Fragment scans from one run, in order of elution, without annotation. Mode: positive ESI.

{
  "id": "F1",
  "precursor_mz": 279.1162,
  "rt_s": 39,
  "msms": [[86.0126,113],[98.9310,276],[103.0111,138],[116.9469,161],[120.0409,1000],[121.0441,88],[132.0286,399],[134.9598,182],[136.0396,112],[152.9744,113]]
}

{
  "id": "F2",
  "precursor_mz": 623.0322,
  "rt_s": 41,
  "msms": [[393.9617,188],[413.9677,112],[415.9653,83],[455.9801,139],[475.9879,180],[477.9833,288],[540.0031,802],[541.0061,90],[558.0148,246],[623.0323,1000]]
}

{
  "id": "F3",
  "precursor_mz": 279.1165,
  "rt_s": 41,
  "msms": [[86.0130,83],[98.9316,260],[103.0108,82],[116.9457,166],[120.0415,1000],[121.0446,99],[132.0285,447],[134.9597,219],[136.0398,194],[152.9737,119]]
}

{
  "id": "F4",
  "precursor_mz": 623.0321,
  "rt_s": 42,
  "msms": [[331.9395,80],[393.9608,154],[413.9697,133],[415.9648,114],[455.9794,150],[475.9886,150],[477.9838,283],[540.0037,805],[558.0146,267],[623.0326,1000]]
}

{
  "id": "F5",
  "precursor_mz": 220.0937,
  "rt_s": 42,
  "msms": [[98.9315,1000],[116.9458,590],[124.0365,130],[130.0281,138],[132.0066,148],[134.9595,577],[142.0520,69],[152.9742,355],[157.0423,76],[158.0269,138]]
}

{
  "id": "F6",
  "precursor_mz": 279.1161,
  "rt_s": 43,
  "msms": [[86.0129,102],[98.9319,397],[103.0106,88],[116.9455,200],[120.0413,1000],[121.0431,108],[132.0288,381],[134.9598,213],[136.0397,259],[152.9746,102]]
}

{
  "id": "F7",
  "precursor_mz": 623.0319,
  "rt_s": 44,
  "msms": [[331.9390,93],[393.9609,162],[413.9673,98],[415.9644,110],[455.9798,149],[475.9882,168],[477.9835,283],[540.0032,767],[558.0143,275],[623.0320,1000]]
}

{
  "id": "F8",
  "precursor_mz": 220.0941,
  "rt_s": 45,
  "msms": [[98.9313,1000],[116.9458,567],[130.0285,153],[132.0081,154],[134.9604,447],[152.9733,275],[157.0471,58],[158.0286,285],[175.0565,51],[214.9975,49]]
}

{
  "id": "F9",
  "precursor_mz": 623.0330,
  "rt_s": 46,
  "msms": [[393.9604,155],[413.9687,114],[415.9640,112],[455.9811,147],[475.9881,191],[477.9843,312],[540.0032,772],[541.0061,109],[558.0126,280],[623.0323,1000]]
}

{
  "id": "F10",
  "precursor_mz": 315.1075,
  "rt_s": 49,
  "msms": [[98.9314,112],[104.9910,306],[110.0295,71],[116.9467,63],[141.0667,72],[149.0255,1000],[150.0286,83],[152.9734,58],[194.9732,154],[212.9845,64]]
}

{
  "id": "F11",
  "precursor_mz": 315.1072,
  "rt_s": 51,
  "msms": [[98.9314,94],[104.9911,409],[110.0313,105],[116.9471,69],[141.0680,53],[149.0253,1000],[150.0283,97],[176.9601,76],[194.9736,205],[212.9848,122]]
}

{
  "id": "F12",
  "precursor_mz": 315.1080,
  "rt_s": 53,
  "msms": [[98.9314,195],[104.9909,371],[110.0293,53],[116.9445,103],[134.9613,66],[149.0256,1000],[150.0285,51],[152.9744,45],[194.9726,118],[212.9844,94]]
}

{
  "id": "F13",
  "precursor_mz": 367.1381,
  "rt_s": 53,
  "msms": [[130.0267,191],[132.0443,230],[144.0457,452],[146.0253,586],[156.0473,248],[168.0475,208],[183.0621,212],[188.0429,1000],[229.0750,318],[332.0953,181]]
}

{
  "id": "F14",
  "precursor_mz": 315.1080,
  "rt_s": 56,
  "msms": [[98.9311,244],[104.9910,469],[116.9475,130],[134.9621,73],[149.0264,1000],[150.0280,96],[152.9743,70],[176.9610,87],[194.9742,172],[212.9856,91]]
}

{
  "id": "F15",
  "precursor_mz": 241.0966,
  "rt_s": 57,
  "msms": [[98.0159,472],[98.9310,406],[116.9461,279],[125.0329,257],[134.9592,229],[151.0530,277],[152.9716,178],[167.0879,225],[195.0859,1000],[200.9905,208]]
}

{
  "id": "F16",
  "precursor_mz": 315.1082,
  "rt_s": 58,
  "msms": [[98.9317,124],[104.9907,481],[105.9923,69],[110.0278,56],[116.9467,79],[149.0255,1000],[176.9601,109],[194.9724,180],[212.9855,97],[292.9692,56]]
}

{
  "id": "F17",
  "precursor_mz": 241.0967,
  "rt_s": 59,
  "msms": [[70.0137,130],[98.0162,302],[98.9315,182],[116.9461,189],[125.0318,205],[134.9593,141],[151.0520,197],[167.0865,322],[179.0538,130],[195.0855,1000]]
}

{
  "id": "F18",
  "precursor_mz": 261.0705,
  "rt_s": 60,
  "msms": [[83.9972,166],[98.9315,1000],[111.0136,114],[116.9460,602],[134.9600,536],[152.9738,341],[167.0502,382],[176.9771,120],[194.9910,155],[195.0494,334]]
}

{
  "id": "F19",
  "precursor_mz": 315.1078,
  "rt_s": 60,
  "msms": [[98.9310,61],[104.9904,318],[116.9464,112],[134.9593,104],[149.0255,1000],[152.9727,65],[176.9579,57],[194.9697,123],[212.9847,93],[292.9735,43]]
}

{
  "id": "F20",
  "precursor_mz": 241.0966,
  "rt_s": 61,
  "msms": [[70.0141,259],[98.0158,274],[98.9317,312],[116.9469,188],[125.0326,233],[134.9587,129],[151.0533,251],[167.0864,260],[195.0861,1000],[223.0846,141]]
}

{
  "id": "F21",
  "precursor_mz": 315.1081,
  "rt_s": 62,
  "msms": [[98.9321,174],[104.9907,514],[116.9471,75],[134.9580,89],[149.0254,1000],[150.0275,82],[152.9747,84],[176.9594,83],[194.9723,150],[212.9849,97]]
}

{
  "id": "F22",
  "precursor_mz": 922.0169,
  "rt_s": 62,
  "msms": [[262.1181,59],[263.0806,22],[302.1213,105],[391.1704,46],[534.2388,31],[630.2686,27],[675.2234,22],[719.3108,112],[720.3167,52],[922.0168,1000]]
}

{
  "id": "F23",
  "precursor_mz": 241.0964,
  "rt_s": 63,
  "msms": [[70.0139,166],[98.0164,282],[98.9316,330],[116.9462,197],[125.0333,224],[151.0525,239],[167.0863,305],[179.0509,103],[195.0856,1000],[200.9903,98]]
}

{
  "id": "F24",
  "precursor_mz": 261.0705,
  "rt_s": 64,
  "msms": [[83.9976,175],[98.9314,1000],[116.9457,772],[134.9603,502],[139.0157,88],[152.9736,376],[167.0499,577],[185.9666,82],[194.9909,91],[195.0496,482]]
}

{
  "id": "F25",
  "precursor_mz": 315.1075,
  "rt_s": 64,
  "msms": [[98.9310,181],[104.9911,447],[116.9461,105],[141.0685,55],[149.0260,1000],[150.0284,65],[176.9590,107],[194.9717,185],[212.9883,94],[292.9688,75]]
}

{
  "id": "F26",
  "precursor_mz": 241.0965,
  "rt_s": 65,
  "msms": [[70.0140,192],[98.0159,270],[98.9316,330],[116.9473,177],[125.0329,172],[151.0538,246],[152.9737,196],[167.0868,235],[179.0517,210],[195.0856,1000]]
}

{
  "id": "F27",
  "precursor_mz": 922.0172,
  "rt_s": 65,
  "msms": [[204.0606,28],[262.1165,32],[302.1163,80],[391.1746,41],[392.1701,28],[445.1826,33],[534.2381,26],[719.3096,156],[720.3170,58],[922.0158,1000]]
}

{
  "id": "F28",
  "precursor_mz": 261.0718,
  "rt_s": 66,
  "msms": [[83.9975,100],[98.9309,1000],[116.9461,834],[134.9601,661],[152.9738,288],[167.0508,268],[176.9775,130],[182.9769,85],[194.9879,102],[195.0497,250]]
}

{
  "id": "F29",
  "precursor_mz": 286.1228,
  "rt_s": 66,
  "msms": [[84.9924,192],[96.0351,102],[112.9932,141],[113.0670,262],[141.0667,1000],[142.0703,81],[144.0684,125],[152.0236,80],[169.0670,177],[211.0827,454]]
}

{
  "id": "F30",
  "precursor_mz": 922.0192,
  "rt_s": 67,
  "msms": [[262.1201,55],[302.1202,57],[329.1125,21],[391.1701,43],[445.1854,27],[534.2347,55],[630.2605,39],[719.3138,141],[720.3182,65],[922.0166,1000]]
}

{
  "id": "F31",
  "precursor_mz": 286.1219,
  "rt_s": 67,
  "msms": [[83.9976,60],[84.9924,184],[112.9936,170],[113.0670,377],[134.0323,60],[141.0667,1000],[142.0722,112],[144.0668,69],[169.0662,136],[211.0821,243]]
}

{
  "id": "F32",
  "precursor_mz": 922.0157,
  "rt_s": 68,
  "msms": [[173.0635,26],[204.0585,37],[262.1198,32],[302.1197,74],[329.1213,29],[391.1707,54],[534.2407,41],[719.3083,127],[720.3151,55],[922.0154,1000]]
}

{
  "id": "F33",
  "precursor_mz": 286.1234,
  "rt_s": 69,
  "msms": [[69.0192,87],[83.0388,56],[84.9921,82],[110.0301,73],[112.9936,170],[113.0671,276],[141.0672,1000],[158.9446,57],[169.0658,257],[211.0835,367]]
}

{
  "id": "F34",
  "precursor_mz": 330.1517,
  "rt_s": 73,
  "msms": [[104.9910,313],[116.0316,96],[134.9610,26],[142.0521,27],[149.0257,1000],[150.0302,56],[187.0787,115],[194.9731,41],[212.9856,32]]
}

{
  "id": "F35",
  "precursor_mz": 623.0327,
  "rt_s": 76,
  "msms": [[393.9610,182],[413.9671,102],[415.9639,105],[455.9825,142],[475.9881,177],[477.9842,296],[540.0039,808],[541.0045,102],[558.0142,274],[623.0325,1000]]
}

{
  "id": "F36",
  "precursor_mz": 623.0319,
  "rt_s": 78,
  "msms": [[331.9404,104],[393.9614,193],[413.9679,126],[415.9637,127],[455.9813,166],[475.9881,160],[477.9840,347],[540.0035,877],[558.0142,311],[623.0327,1000]]
}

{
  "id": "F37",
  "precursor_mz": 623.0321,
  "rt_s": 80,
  "msms": [[393.9606,155],[413.9690,110],[415.9631,114],[455.9810,144],[475.9883,157],[477.9834,299],[540.0030,776],[541.0049,93],[558.0146,271],[623.0319,1000]]
}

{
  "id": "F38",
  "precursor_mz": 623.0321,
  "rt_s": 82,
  "msms": [[393.9603,172],[413.9680,112],[415.9633,129],[455.9803,156],[475.9889,197],[477.9845,320],[540.0029,837],[541.0052,99],[558.0145,279],[623.0318,1000]]
}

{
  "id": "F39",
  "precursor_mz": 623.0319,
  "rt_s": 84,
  "msms": [[393.9609,172],[413.9674,94],[415.9630,120],[455.9805,156],[475.9884,197],[477.9849,337],[540.0027,856],[541.0063,105],[558.0138,330],[623.0318,1000]]
}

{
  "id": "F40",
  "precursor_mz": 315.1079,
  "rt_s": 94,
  "msms": [[98.9318,226],[104.9913,394],[116.9459,147],[134.9600,91],[149.0256,1000],[152.9735,106],[176.9552,58],[194.9736,206],[212.9856,137],[292.9697,63]]
}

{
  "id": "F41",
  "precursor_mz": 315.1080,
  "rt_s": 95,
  "msms": [[98.9301,142],[104.9906,296],[116.9458,81],[134.9586,33],[149.0256,1000],[150.0303,115],[176.9605,104],[194.9728,168],[212.9848,89],[292.9637,44]]
}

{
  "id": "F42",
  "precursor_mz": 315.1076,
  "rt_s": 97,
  "msms": [[98.9322,169],[104.9916,389],[105.9956,35],[116.9463,135],[134.9597,79],[149.0256,1000],[150.0295,108],[176.9607,79],[194.9726,205],[212.9852,70]]
}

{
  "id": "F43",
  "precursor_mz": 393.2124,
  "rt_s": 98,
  "msms": [[148.9893,632],[150.0573,137],[164.0750,172],[212.1004,124],[216.0983,402],[230.1169,1000],[292.9699,140],[307.1500,200],[309.1663,378],[355.1729,275]]
}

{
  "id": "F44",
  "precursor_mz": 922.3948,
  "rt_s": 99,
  "msms": [[173.0618,290],[204.0610,232],[262.1205,471],[302.1183,597],[391.1729,770],[445.1867,230],[534.2369,360],[719.3120,1000],[720.3116,321],[922.3936,568]]
}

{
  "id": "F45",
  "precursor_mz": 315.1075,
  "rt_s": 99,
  "msms": [[98.9314,151],[104.9917,308],[116.9471,106],[134.9601,118],[149.0263,1000],[150.0301,111],[152.9757,96],[156.0462,37],[194.9733,230],[212.9869,129]]
}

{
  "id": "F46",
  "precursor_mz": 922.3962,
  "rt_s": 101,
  "msms": [[173.0621,205],[204.0591,173],[262.1208,281],[302.1192,584],[329.1239,182],[391.1727,644],[534.2370,446],[719.3124,1000],[720.3151,303],[922.3964,540]]
}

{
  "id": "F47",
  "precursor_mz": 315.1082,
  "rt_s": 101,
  "msms": [[98.9322,233],[104.9911,393],[116.9457,143],[134.9602,60],[149.0266,1000],[152.9726,61],[176.9610,66],[194.9729,228],[212.9874,109],[292.9710,58]]
}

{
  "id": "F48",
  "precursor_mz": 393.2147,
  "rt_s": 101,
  "msms": [[148.9896,967],[150.0575,163],[216.0969,387],[230.1166,1000],[274.9588,153],[292.9660,218],[307.1509,259],[309.1645,577],[355.1757,333],[357.1868,145]]
}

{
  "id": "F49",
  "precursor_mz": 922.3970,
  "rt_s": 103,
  "msms": [[173.0617,169],[204.0594,138],[262.1186,308],[302.1198,468],[391.1731,557],[445.1871,179],[534.2371,452],[719.3134,1000],[720.3162,311],[922.3944,521]]
}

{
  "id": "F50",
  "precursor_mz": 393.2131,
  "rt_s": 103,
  "msms": [[148.9897,797],[149.0267,219],[150.0580,330],[164.0757,314],[198.0840,214],[212.1032,259],[216.0997,544],[230.1162,1000],[307.1505,386],[309.1649,397]]
}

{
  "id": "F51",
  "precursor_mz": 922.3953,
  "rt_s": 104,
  "msms": [[173.0627,353],[204.0608,247],[262.1208,519],[302.1187,636],[329.1231,218],[391.1723,594],[534.2394,438],[719.3119,1000],[720.3157,461],[922.3995,689]]
}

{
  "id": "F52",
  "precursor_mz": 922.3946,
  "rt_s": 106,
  "msms": [[173.0613,349],[204.0605,181],[262.1195,516],[302.1195,726],[329.1193,175],[391.1719,559],[534.2377,395],[719.3124,1000],[720.3149,331],[922.3995,525]]
}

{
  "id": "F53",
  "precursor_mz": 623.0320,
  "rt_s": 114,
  "msms": [[331.9399,97],[393.9610,171],[413.9676,112],[415.9638,118],[455.9803,146],[475.9878,218],[477.9831,319],[540.0023,818],[558.0137,289],[623.0320,1000]]
}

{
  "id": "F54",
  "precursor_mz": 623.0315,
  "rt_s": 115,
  "msms": [[393.9612,153],[413.9680,119],[415.9617,97],[455.9795,127],[475.9883,197],[477.9831,329],[540.0032,805],[541.0079,91],[558.0135,260],[623.0316,1000]]
}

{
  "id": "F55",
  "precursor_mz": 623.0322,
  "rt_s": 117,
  "msms": [[393.9610,148],[413.9683,110],[415.9626,117],[455.9809,159],[475.9876,162],[477.9832,286],[540.0031,804],[541.0084,86],[558.0143,265],[623.0323,1000]]
}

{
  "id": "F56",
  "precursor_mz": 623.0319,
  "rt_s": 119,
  "msms": [[393.9615,121],[413.9671,108],[415.9638,103],[455.9798,149],[475.9870,187],[477.9829,308],[540.0027,798],[541.0054,107],[558.0146,301],[623.0325,1000]]
}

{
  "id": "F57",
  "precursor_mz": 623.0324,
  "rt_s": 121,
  "msms": [[393.9612,191],[413.9684,131],[415.9654,107],[455.9803,151],[475.9881,182],[477.9837,364],[540.0027,856],[541.0078,96],[558.0143,315],[623.0320,1000]]
}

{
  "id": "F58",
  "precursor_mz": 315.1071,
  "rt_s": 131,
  "msms": [[98.9325,127],[104.9913,323],[110.0311,86],[116.9460,113],[134.9601,133],[149.0257,1000],[152.9727,68],[194.9725,335],[212.9842,134],[215.9634,47]]
}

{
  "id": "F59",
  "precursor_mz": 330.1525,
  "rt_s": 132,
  "msms": [[84.9932,41],[104.9907,304],[116.0296,100],[128.0694,119],[141.0671,149],[149.0260,1000],[150.0298,63],[170.0293,88],[194.9732,47],[210.9468,40]]
}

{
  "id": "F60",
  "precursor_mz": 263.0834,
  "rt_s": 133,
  "msms": [[91.0087,1000],[98.9310,195],[116.9470,140],[120.0406,211],[130.0285,293],[157.0417,117],[158.0299,133],[175.0571,642],[185.9653,106],[203.0525,180]]
}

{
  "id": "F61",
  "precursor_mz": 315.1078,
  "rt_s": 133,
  "msms": [[98.9314,168],[104.9908,417],[116.9459,151],[134.9600,132],[149.0256,1000],[150.0259,107],[152.9725,93],[176.9601,116],[194.9736,265],[212.9848,166]]
}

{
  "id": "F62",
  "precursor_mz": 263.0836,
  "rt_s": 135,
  "msms": [[91.0091,1000],[98.9314,309],[116.9473,152],[120.0411,604],[130.0263,336],[134.9612,158],[152.9727,216],[175.0580,631],[185.9671,172],[200.9906,162]]
}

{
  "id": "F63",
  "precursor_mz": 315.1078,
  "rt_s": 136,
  "msms": [[98.9318,223],[104.9911,246],[116.0305,76],[116.9449,166],[134.9594,76],[149.0260,1000],[152.9734,95],[176.9626,100],[194.9721,157],[212.9845,77]]
}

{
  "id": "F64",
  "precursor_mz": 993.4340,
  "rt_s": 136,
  "msms": [[173.0619,299],[302.1188,1000],[445.1856,236],[462.2141,521],[605.2755,305],[630.2653,348],[701.3010,431],[790.3532,953],[791.3536,319],[993.4333,689]]
}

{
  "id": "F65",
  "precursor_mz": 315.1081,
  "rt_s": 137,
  "msms": [[98.9317,213],[104.9911,418],[116.9457,119],[134.9596,107],[149.0256,1000],[152.9748,79],[156.0444,68],[176.9595,89],[194.9715,221],[212.9865,162]]
}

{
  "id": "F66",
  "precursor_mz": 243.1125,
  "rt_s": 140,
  "msms": [[83.9971,1000],[86.0487,788],[98.9314,955],[116.9460,484],[134.9604,386],[152.9742,339],[182.9772,254],[185.9645,451],[197.1011,445],[200.9914,301]]
}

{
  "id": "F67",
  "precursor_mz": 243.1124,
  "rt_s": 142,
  "msms": [[83.9972,1000],[86.0496,955],[98.9313,392],[116.9463,345],[129.0281,185],[134.9600,276],[152.9731,160],[185.9660,238],[197.1033,253],[200.9923,286]]
}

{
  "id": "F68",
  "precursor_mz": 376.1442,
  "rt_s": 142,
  "msms": [[102.0106,173],[116.0309,544],[136.0262,318],[149.0248,133],[167.0509,570],[185.0637,1000],[217.0607,130],[233.0714,315],[297.0390,156],[315.0482,258]]
}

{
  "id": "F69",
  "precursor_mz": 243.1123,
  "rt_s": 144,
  "msms": [[83.9970,1000],[86.0491,585],[98.9319,222],[116.9452,146],[141.0657,112],[152.0717,87],[169.1038,134],[185.9651,141],[197.1016,323],[200.9914,115]]
}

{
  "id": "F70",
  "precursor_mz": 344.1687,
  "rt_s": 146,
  "msms": [[70.0134,72],[86.0495,292],[104.9906,105],[116.0307,554],[141.0673,114],[155.0842,143],[156.0690,286],[163.0423,96],[201.0969,1000],[202.1017,89]]
}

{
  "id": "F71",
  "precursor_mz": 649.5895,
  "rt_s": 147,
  "msms": [[86.0495,383],[102.0098,122],[116.0292,109],[120.0255,125],[129.0629,87],[189.0596,106],[337.0907,1000],[338.0949,248],[442.5220,84],[628.0259,96]]
}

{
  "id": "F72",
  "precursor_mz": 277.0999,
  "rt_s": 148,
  "msms": [[83.9972,162],[98.9314,278],[116.9456,125],[120.0415,1000],[121.0464,63],[134.9598,197],[150.9356,70],[152.9726,61],[186.0651,82],[231.0906,85]]
}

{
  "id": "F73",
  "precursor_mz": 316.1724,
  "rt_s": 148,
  "msms": [[86.0507,183],[98.9312,166],[104.9918,378],[116.0308,220],[116.9457,87],[130.0280,161],[149.0258,1000],[173.0985,651],[194.9749,134],[212.9855,134]]
}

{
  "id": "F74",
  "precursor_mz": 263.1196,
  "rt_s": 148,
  "msms": [[70.0141,67],[98.9305,75],[99.9337,57],[103.0128,58],[116.0299,221],[118.9777,50],[120.0412,1000],[134.9603,128],[185.9671,99],[200.9907,96]]
}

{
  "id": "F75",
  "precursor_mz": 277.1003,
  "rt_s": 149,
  "msms": [[83.9974,210],[98.9310,225],[103.0112,107],[116.9461,184],[120.0413,1000],[121.0446,82],[134.9599,95],[150.9347,84],[152.9750,120],[186.0623,83]]
}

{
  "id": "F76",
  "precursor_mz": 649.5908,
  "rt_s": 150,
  "msms": [[86.0490,221],[120.0251,84],[141.0703,80],[213.0626,86],[337.0923,1000],[338.0968,191],[428.0136,68],[528.0787,104],[528.5746,73],[647.2811,71]]
}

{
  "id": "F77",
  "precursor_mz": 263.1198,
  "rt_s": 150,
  "msms": [[70.0136,99],[98.9298,49],[103.0112,121],[116.0305,254],[116.9461,98],[120.0410,1000],[134.9583,84],[156.9962,47],[185.9677,93],[200.9932,108]]
}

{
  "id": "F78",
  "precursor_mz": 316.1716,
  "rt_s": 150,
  "msms": [[86.0490,167],[98.9307,162],[104.9912,277],[116.0312,223],[116.9452,100],[149.0251,1000],[150.0301,103],[173.0967,295],[194.9733,126],[212.9865,82]]
}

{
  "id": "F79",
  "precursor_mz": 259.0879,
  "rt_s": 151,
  "msms": [[98.9313,1000],[116.9467,789],[120.0401,118],[132.9209,139],[134.9601,726],[150.9370,247],[152.9738,341],[173.9552,121],[185.9641,179],[200.9892,311]]
}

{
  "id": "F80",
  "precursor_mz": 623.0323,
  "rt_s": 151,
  "msms": [[393.9608,136],[413.9695,101],[415.9636,102],[455.9805,140],[475.9875,177],[477.9835,299],[540.0033,799],[541.0071,106],[558.0148,300],[623.0326,1000]]
}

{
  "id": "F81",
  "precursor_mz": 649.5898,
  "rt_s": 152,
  "msms": [[102.0129,135],[120.0279,88],[129.0652,75],[130.0145,112],[147.0414,91],[213.0633,87],[245.0574,126],[314.1591,85],[337.0933,1000],[338.0971,172]]
}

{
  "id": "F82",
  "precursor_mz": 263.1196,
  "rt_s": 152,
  "msms": [[70.0143,79],[98.9303,69],[103.0107,189],[116.0311,317],[116.9463,92],[120.0411,1000],[121.0451,86],[180.9977,98],[185.9660,100],[200.9910,177]]
}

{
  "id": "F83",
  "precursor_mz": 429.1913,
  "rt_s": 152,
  "msms": [[86.0496,441],[90.0092,188],[116.0304,153],[159.0444,885],[184.0427,118],[187.0417,197],[197.1017,748],[198.1052,142],[203.0399,158],[205.0560,1000]]
}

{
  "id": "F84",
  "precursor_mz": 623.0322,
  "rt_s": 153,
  "msms": [[393.9606,158],[413.9683,111],[415.9637,109],[455.9799,122],[475.9859,159],[477.9847,324],[540.0030,754],[541.0057,92],[558.0147,277],[623.0324,1000]]
}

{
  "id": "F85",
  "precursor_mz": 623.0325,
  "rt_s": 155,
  "msms": [[393.9610,155],[413.9691,99],[415.9626,89],[455.9799,150],[475.9878,153],[477.9832,287],[540.0034,795],[541.0063,115],[558.0139,282],[623.0326,1000]]
}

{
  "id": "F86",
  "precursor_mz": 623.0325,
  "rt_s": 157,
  "msms": [[393.9618,138],[413.9683,134],[415.9635,116],[455.9794,145],[475.9890,194],[477.9844,351],[540.0028,809],[541.0063,91],[558.0142,310],[623.0319,1000]]
}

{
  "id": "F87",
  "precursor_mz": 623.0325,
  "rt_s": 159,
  "msms": [[331.9402,90],[393.9608,171],[413.9693,119],[415.9633,122],[455.9809,155],[475.9868,147],[477.9825,317],[540.0032,782],[558.0143,301],[623.0323,1000]]
}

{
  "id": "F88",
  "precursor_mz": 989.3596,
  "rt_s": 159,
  "msms": [[399.1808,73],[411.1455,84],[475.1812,109],[544.2047,81],[546.2285,66],[645.2496,68],[872.2800,83],[891.3840,382],[892.3871,190],[989.3625,1000]]
}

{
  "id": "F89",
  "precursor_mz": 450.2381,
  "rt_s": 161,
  "msms": [[86.0494,241],[128.0691,1000],[129.0705,134],[171.0824,189],[175.0788,214],[195.0871,136],[213.0984,246],[217.0935,329],[230.1158,222],[330.1893,167]]
}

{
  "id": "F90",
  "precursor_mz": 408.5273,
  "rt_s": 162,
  "msms": [[83.9971,1000],[86.0495,483],[102.0125,631],[110.0297,993],[116.0310,743],[129.0649,574],[181.0314,625],[217.0582,818],[227.0443,414],[245.0555,690]]
}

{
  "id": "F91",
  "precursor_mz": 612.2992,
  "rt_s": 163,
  "msms": [[102.0120,359],[110.0297,485],[116.0302,497],[227.0442,424],[235.0955,274],[245.0555,390],[253.1086,429],[356.0945,315],[374.1101,320],[612.2983,1000]]
}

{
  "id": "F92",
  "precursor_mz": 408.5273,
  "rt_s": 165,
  "msms": [[83.9976,613],[86.0486,404],[102.0114,575],[110.0300,1000],[129.0648,526],[181.0325,431],[217.0573,406],[227.0425,339],[245.0564,375],[253.1116,385]]
}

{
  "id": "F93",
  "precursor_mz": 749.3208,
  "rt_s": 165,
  "msms": [[116.0300,336],[282.0909,788],[310.0889,1000],[439.1383,901],[547.7784,356],[567.2056,488],[662.8259,348],[663.3248,370],[726.8543,335],[727.3562,323]]
}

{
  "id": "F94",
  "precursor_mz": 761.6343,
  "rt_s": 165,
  "msms": [[110.0305,405],[116.0306,1000],[230.0921,448],[253.1085,490],[603.6983,571],[609.3361,351],[728.9777,718],[729.3112,989],[729.6428,493],[761.6331,415]]
}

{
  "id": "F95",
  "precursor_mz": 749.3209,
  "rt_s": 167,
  "msms": [[102.0109,377],[230.0903,646],[240.0760,369],[282.0918,706],[310.0889,754],[439.1401,1000],[567.2028,481],[609.3325,367],[662.8184,371],[726.8559,381]]
}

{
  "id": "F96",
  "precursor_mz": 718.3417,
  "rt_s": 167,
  "msms": [[102.0108,230],[110.0299,322],[116.0309,273],[213.0616,200],[230.0907,271],[245.0567,420],[253.1079,357],[457.1505,378],[609.3337,265],[718.3443,1000]]
}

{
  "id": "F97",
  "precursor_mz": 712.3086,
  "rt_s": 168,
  "msms": [[102.0124,259],[110.0295,335],[116.0314,451],[171.0457,484],[199.0453,602],[253.1089,345],[257.1043,295],[328.0999,1000],[345.1279,215],[456.1671,327]]
}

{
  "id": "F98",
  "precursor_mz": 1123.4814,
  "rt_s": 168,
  "msms": [[230.0938,224],[253.1072,210],[494.3036,116],[567.2051,133],[1073.9910,275],[1074.4814,196],[1074.9916,187],[1075.5007,150],[1094.5570,125],[1123.4816,1000]]
}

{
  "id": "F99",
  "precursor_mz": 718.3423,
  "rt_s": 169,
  "msms": [[102.0110,175],[110.0304,440],[116.0294,229],[213.0631,184],[230.0902,209],[245.0576,178],[253.1109,358],[457.1505,188],[661.3114,187],[718.3433,1000]]
}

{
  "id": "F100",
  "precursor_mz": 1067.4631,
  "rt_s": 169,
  "msms": [[204.0610,120],[230.0908,511],[253.1120,156],[456.1642,202],[494.3031,113],[1010.4463,141],[1018.4692,160],[1018.9758,334],[1019.9832,135],[1067.4647,1000]]
}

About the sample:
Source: Xenorhabdus hominickii
Instrument: impact HD
Preparation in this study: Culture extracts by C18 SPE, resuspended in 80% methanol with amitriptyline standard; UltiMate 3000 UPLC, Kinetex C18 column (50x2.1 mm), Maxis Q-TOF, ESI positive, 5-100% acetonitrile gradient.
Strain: DSM 17903
Extract: water
Setting: growth temperature 28 C
Medium: DSMZ medium 830
Study: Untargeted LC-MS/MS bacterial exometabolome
